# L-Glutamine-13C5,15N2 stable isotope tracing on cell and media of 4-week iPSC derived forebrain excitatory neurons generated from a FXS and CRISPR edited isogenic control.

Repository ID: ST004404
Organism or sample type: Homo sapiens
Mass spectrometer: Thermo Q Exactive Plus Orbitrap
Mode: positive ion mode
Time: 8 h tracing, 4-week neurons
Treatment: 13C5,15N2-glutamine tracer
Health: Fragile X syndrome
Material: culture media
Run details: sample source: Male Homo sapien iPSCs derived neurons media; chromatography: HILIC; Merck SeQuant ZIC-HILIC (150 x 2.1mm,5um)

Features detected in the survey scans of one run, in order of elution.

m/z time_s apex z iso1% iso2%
607.390 117 3.5e5 - - -
924.270 117 3.3e5 - - -
637.305 117 3.2e5 - - -
860.616 117 2.9e5 - - -
461.362 117 2.7e5 - - -
838.630 118 9.9e5 1 50 24
226.180 118 9.1e5 - - -
371.101 118 8.0e5 1 28 -
766.574 118 6.6e5 1 49 -
742.537 118 6.1e5 - - -
794.605 118 6.0e5 1 61 -
728.558 118 5.3e5 - - -
792.590 118 3.9e5 1 60 -
89.842 118 3.6e5 - - -
815.632 118 3.4e5 - - -
90.066 118 3.0e5 - - -
352.158 118 2.7e5 - - -
355.070 118 2.3e5 - - -
744.589 119 1.0e6 1 44 -
774.600 119 9.4e5 1 65 -
81.506 119 9.2e5 - - -
718.574 119 7.4e5 - - -
87.400 119 7.1e5 - - -
84.508 119 6.6e5 - - -
742.574 119 6.6e5 1 41 -
84.397 119 6.3e5 - - -
369.352 119 6.3e5 - - -
86.952 119 5.5e5 - - -
341.175 119 5.4e5 - - -
81.393 119 5.1e5 - - -
778.537 119 4.7e5 - - -
87.176 119 4.7e5 - - -
244.191 119 4.6e5 - - -
796.620 119 4.3e5 - - -
223.064 119 4.1e5 - - -
313.237 119 3.7e5 - - -
804.555 119 3.6e5 - - -
98.985 119 3.6e5 - - -
399.251 119 3.5e5 - - -
84.061 119 3.2e5 - - -
84.284 119 3.2e5 - - -
87.511 119 3.1e5 - - -
84.732 119 3.0e5 - - -
486.343 119 3.0e5 - - -
700.528 119 2.7e5 - - -
740.558 119 2.5e5 - - -
87.063 119 2.3e5 - - -
87.287 119 2.3e5 - - -
620.437 121 9.0e5 1 34 -
271.154 121 8.5e5 - - -
352.321 121 7.9e5 - - -
716.559 121 6.5e5 1 48 -
295.227 121 6.5e5 - - -
386.196 121 5.9e5 - - -
81.171 121 5.8e5 - - -
768.589 121 5.7e5 1 53 -
421.317 121 5.7e5 - - -
428.337 121 5.4e5 - - -
309.206 121 5.1e5 - - -
297.242 121 4.8e5 - - -
125.000 121 4.6e5 - - -
798.598 121 4.4e5 - - -
431.179 121 4.4e5 - - -
354.337 121 4.2e5 - - -
255.195 121 4.0e5 - - -
702.508 121 3.7e5 - - -
140.011 121 3.6e5 - - -
81.730 121 3.5e5 - - -
297.082 121 3.4e5 - - -
442.316 121 3.3e5 - - -
336.326 121 2.5e5 - - -
690.506 121 1.9e5 - - -
770.567 122 1.0e6 1 49 -
330.227 122 8.3e5 - - -
320.132 122 6.4e5 - - -
386.254 122 5.7e5 - - -
325.201 122 5.5e5 - - -
427.305 122 5.4e5 - - -
357.170 122 5.3e5 - - -
446.275 122 4.8e5 - - -
384.311 122 4.5e5 - - -
129.055 122 4.1e5 - - -
388.269 122 4.0e5 - - -
284.295 122 4.0e5 - - -
416.264 122 3.9e5 - - -
770.604 122 3.7e5 - - -
283.190 122 3.3e5 - - -
402.191 122 3.1e5 - - -
415.212 124 9.7e5 - - -
430.203 124 9.2e5 - - -
814.628 124 8.7e5 - - -
748.582 124 8.4e5 1 50 -
295.190 124 8.0e5 - - -
81.618 124 7.9e5 - - -
508.181 124 7.9e5 - - -
376.233 124 7.8e5 - - -
253.180 124 7.4e5 - - -
346.222 124 6.7e5 - - -
221.117 124 6.3e5 - - -
444.259 124 5.8e5 - - -
149.133 124 5.8e5 - - -
378.212 124 5.7e5 - - -
291.253 124 5.7e5 - - -
392.228 124 5.7e5 - - -
382.168 124 4.9e5 - - -
235.133 124 4.8e5 - - -
678.506 124 4.8e5 - - -
135.117 124 4.6e5 - - -
558.319 124 4.6e5 - - -
95.050 124 4.5e5 - - -
237.185 124 4.5e5 - - -
93.070 124 4.5e5 - - -
474.249 124 4.5e5 - - -
362.217 124 4.5e5 - - -
720.589 124 4.3e5 - - -
400.270 124 4.3e5 - - -
338.142 124 4.2e5 - - -
355.154 124 4.0e5 - - -
719.577 124 4.0e5 - - -
415.175 124 4.0e5 - - -
339.253 124 4.0e5 - - -
402.227 124 3.9e5 - - -
265.216 124 3.6e5 - - -
249.149 124 3.6e5 - - -
281.139 124 3.5e5 - - -
265.180 124 3.4e5 - - -
78.504 124 3.4e5 - - -
191.107 124 3.4e5 - - -
373.164 124 3.4e5 - - -
286.201 124 3.3e5 - - -
137.060 124 3.2e5 - - -
163.148 124 3.0e5 - - -
279.232 124 2.9e5 - - -
249.112 125 1.0e6 - - -
358.222 125 8.8e5 - - -
181.122 125 8.2e5 - - -
334.186 125 8.1e5 - - -
209.154 125 8.0e5 - - -
729.590 125 7.6e5 - - -
360.238 125 7.0e5 - - -
251.164 125 6.3e5 - - -
344.243 125 6.0e5 - - -
258.170 125 5.5e5 - - -
239.164 125 4.9e5 - - -
175.075 125 4.2e5 - - -
285.170 125 4.2e5 - - -
265.143 125 4.1e5 - - -
85.065 125 4.0e5 - - -
269.211 125 3.7e5 - - -
211.169 125 3.7e5 - - -
281.175 125 3.7e5 - - -
271.190 125 3.6e5 - - -
412.181 125 3.6e5 - - -
293.211 125 2.6e5 - - -
139.112 126 9.1e5 - - -
125.096 126 9.0e5 - - -
147.065 126 8.4e5 - - -
610.184 126 7.4e5 - - -
530.288 126 7.2e5 - - -
209.060 126 6.5e5 - - -
311.185 126 6.5e5 - - -
193.122 126 5.9e5 - - -
300.217 126 5.8e5 - - -
253.143 126 5.8e5 - - -
193.159 126 5.6e5 - - -
221.154 126 5.5e5 - - -
83.050 126 5.1e5 - - -
81.070 126 5.1e5 - - -
157.086 126 4.8e5 - - -
297.170 126 4.6e5 - - -
279.159 126 4.6e5 - - -
244.154 126 4.2e5 - - -
408.259 126 4.1e5 - - -
125.060 126 3.8e5 - - -
195.102 126 3.7e5 - - -
175.112 126 3.5e5 - - -
307.169 126 3.3e5 - - -
538.164 126 2.8e5 - - -
799.602 126 2.8e5 - - -
358.286 126 2.3e5 - - -
141.091 128 9.4e5 - - -
251.128 128 9.2e5 - - -
99.081 128 8.9e5 - - -
237.134 128 8.6e5 - - -
332.207 128 8.1e5 - - -
485.359 128 7.8e5 - - -
153.091 128 7.7e5 - - -
701.559 128 7.0e5 - - -
675.544 128 6.1e5 - - -
372.217 128 6.1e5 - - -
237.149 128 6.1e5 - - -
324.163 128 5.9e5 - - -
288.253 128 5.9e5 - - -
131.070 128 5.9e5 - - -
167.107 128 5.9e5 - - -
425.157 128 5.5e5 - - -
239.128 128 5.4e5 - - -
135.081 128 5.4e5 - - -
380.228 128 5.3e5 - - -
209.117 128 5.3e5 - - -
334.222 128 4.9e5 - - -
207.138 128 4.8e5 - - -
348.238 128 4.7e5 - - -
684.203 128 4.6e5 - - -
169.122 128 4.4e5 - - -
460.269 128 4.2e5 - - -
179.143 128 4.1e5 - - -
206.104 128 4.0e5 - - -
548.335 128 3.7e5 - - -
111.044 128 3.6e5 - - -
175.148 128 3.3e5 - - -
151.148 128 3.3e5 - - -
464.228 128 3.2e5 - - -
689.559 128 3.2e5 - - -
71.051 129 9.6e5 - - -
205.155 129 7.3e5 - - -
107.086 129 7.0e5 - - -
235.154 129 6.9e5 - - -
197.117 129 6.4e5 - - -
161.129 129 6.3e5 - - -
311.206 129 6.2e5 - - -
188.128 129 5.9e5 - - -
163.075 129 5.8e5 - - -
246.170 129 5.7e5 - - -
185.117 129 5.1e5 - - -
193.144 129 5.0e5 - - -
279.094 129 4.9e5 - - -
127.076 129 4.9e5 - - -
210.170 129 4.8e5 - - -
611.185 129 4.8e5 - - -
738.580 129 4.1e5 - - -
288.180 129 3.9e5 - - -
213.149 129 3.9e5 - - -
781.593 129 3.6e5 - - -
183.138 129 3.4e5 - - -
276.181 129 3.3e5 - - -
300.181 129 2.7e5 - - -
272.186 131 8.2e5 - - -
151.112 131 6.7e5 - - -
245.136 131 6.4e5 - - -
331.205 131 6.2e5 - - -
755.577 131 5.7e5 - - -
133.101 131 4.7e5 - - -
717.591 131 3.7e5 - - -
290.196 132 4.3e5 - - -
352.133 132 4.2e5 - - -
386.275 132 4.0e5 - - -
840.574 132 4.0e5 - - -
460.312 132 3.8e5 - - -
652.411 132 3.3e5 - - -
357.088 134 7.9e5 - - -
155.107 134 7.7e5 - - -
139.075 134 7.6e5 - - -
340.158 134 7.2e5 - - -
219.102 134 6.9e5 - - -
109.065 134 6.1e5 - - -
171.102 134 6.0e5 - - -
760.463 134 5.5e5 - - -
229.144 134 4.9e5 - - -
416.285 134 4.7e5 - - -
366.249 134 4.5e5 - - -
87.045 134 4.5e5 - - -
205.122 134 4.1e5 - - -
260.149 134 3.8e5 - - -
779.576 134 3.5e5 - - -
191.143 134 2.9e5 - - -
352.233 135 9.0e5 - - -
564.360 135 8.5e5 - - -
101.060 135 7.1e5 - - -
364.233 135 7.1e5 - - -
294.152 135 5.7e5 - - -
608.386 135 5.5e5 - - -
738.448 135 5.4e5 2 100 -
298.223 135 5.2e5 - - -
241.144 135 4.8e5 - - -
199.052 135 4.8e5 - - -
306.191 135 4.1e5 - - -
278.160 135 4.1e5 - - -
310.147 135 3.9e5 - - -
336.238 135 3.5e5 - - -
338.217 135 3.3e5 - - -
272.259 135 2.8e5 - - -
716.435 136 7.7e5 2 57 -
372.259 136 7.1e5 - - -
100.076 136 6.9e5 - - -
147.081 136 6.0e5 - - -
305.136 136 5.9e5 - - -
650.396 136 4.5e5 - - -
672.409 136 4.1e5 - - -
324.202 136 3.9e5 - - -
782.474 136 3.5e5 - - -
304.176 136 3.3e5 - - -
282.116 136 3.2e5 - - -
257.222 136 3.1e5 - - -
292.175 136 2.8e5 - - -
252.106 136 2.6e5 - - -
230.248 138 8.6e5 - - -
494.324 138 7.5e5 - - -
694.422 138 5.9e5 2 81 -
371.327 138 4.6e5 - - -
309.127 138 2.9e5 - - -
204.139 138 2.8e5 - - -
410.275 138 2.8e5 - - -
183.102 139 8.6e5 - - -
358.243 139 5.7e5 - - -
145.101 139 3.3e5 - - -
131.163 139 2.3e5 - - -
538.163 139 1.8e5 - - -
144.102 141 7.2e5 - - -
231.120 141 6.8e5 - - -
314.217 141 5.5e5 - - -
297.191 141 3.8e5 - - -
186.113 141 3.7e5 - - -
198.185 141 3.6e5 - - -
180.175 141 3.1e5 - - -
191.139 141 2.2e5 - - -
268.176 141 2.2e5 - - -
171.186 141 2.2e5 - - -
300.290 141 2.2e5 - - -
468.309 141 2.1e5 - - -
86.061 142 7.6e5 - - -
121.086 142 7.2e5 - - -
417.154 142 6.6e5 - - -
216.196 142 4.3e5 - - -
434.181 142 3.9e5 - - -
462.212 142 3.9e5 - - -
240.232 142 3.4e5 - - -
179.064 142 2.6e5 - - -
371.228 142 2.6e5 - - -
702.214 142 2.5e5 - - -
255.123 144 3.0e5 - - -
131.090 144 2.0e5 - - -
813.684 145 9.3e5 1 55 20
327.201 145 8.4e5 - - -
212.165 145 8.3e5 - - -
221.170 145 6.6e5 - - -
219.057 145 5.1e5 - - -
210.170 145 4.1e5 - - -
172.133 145 3.7e5 - - -
201.112 145 3.5e5 - - -
156.102 145 2.4e5 - - -
200.128 145 2.2e5 - - -
198.113 145 2.2e5 - - -
214.180 145 1.9e5 - - -
77.060 145 1.9e5 - - -
187.144 145 1.7e5 - - -
706.590 145 1.7e5 - - -
738.582 145 1.7e5 - - -
131.086 146 8.9e5 - - -
256.176 146 8.1e5 - - -
239.140 146 7.6e5 - - -
206.058 146 5.1e5 - - -
158.118 146 4.9e5 - - -
368.229 146 4.7e5 - - -
544.233 146 4.6e5 - - -
556.233 146 4.4e5 - - -
273.091 146 4.1e5 - - -
196.097 146 3.2e5 - - -
149.081 146 2.9e5 - - -
142.086 146 2.8e5 - - -
184.061 146 2.8e5 - - -
180.102 146 2.6e5 - - -
231.170 146 2.6e5 - - -
199.097 146 2.6e5 - - -
274.093 146 2.3e5 - - -
181.086 146 2.3e5 - - -
140.107 146 2.2e5 - - -
207.123 146 2.2e5 - - -
548.541 146 1.9e5 - - -
83.086 146 1.8e5 - - -
216.160 146 1.7e5 - - -
152.107 146 1.4e5 - - -
301.128 148 5.4e5 - - -
129.055 148 4.0e5 - - -
194.081 148 3.6e5 - - -
354.145 148 3.4e5 - - -
224.149 148 2.8e5 - - -
340.260 148 2.8e5 - - -
174.149 148 2.7e5 - - -
147.065 148 2.7e5 - - -
126.092 148 2.3e5 - - -
193.086 148 2.2e5 - - -
155.118 148 1.5e5 - - -
122.097 148 1.5e5 - - -
192.069 149 3.2e5 - - -
172.116 151 3.0e5 - - -
422.084 151 1.9e5 - - -
756.588 151 1.0e5 - - -
140.071 151 8.9e4 - - -
267.174 152 4.3e5 - - -
269.226 152 3.6e5 - - -
227.176 152 2.9e5 - - -
323.089 152 2.1e5 - - -
154.086 152 1.5e5 - - -
136.076 152 1.1e5 - - -
212.149 154 2.5e5 - - -
708.512 154 1.5e5 - - -
434.165 154 9.9e4 - - -
664.457 154 9.7e4 - - -
781.555 154 7.9e4 - - -
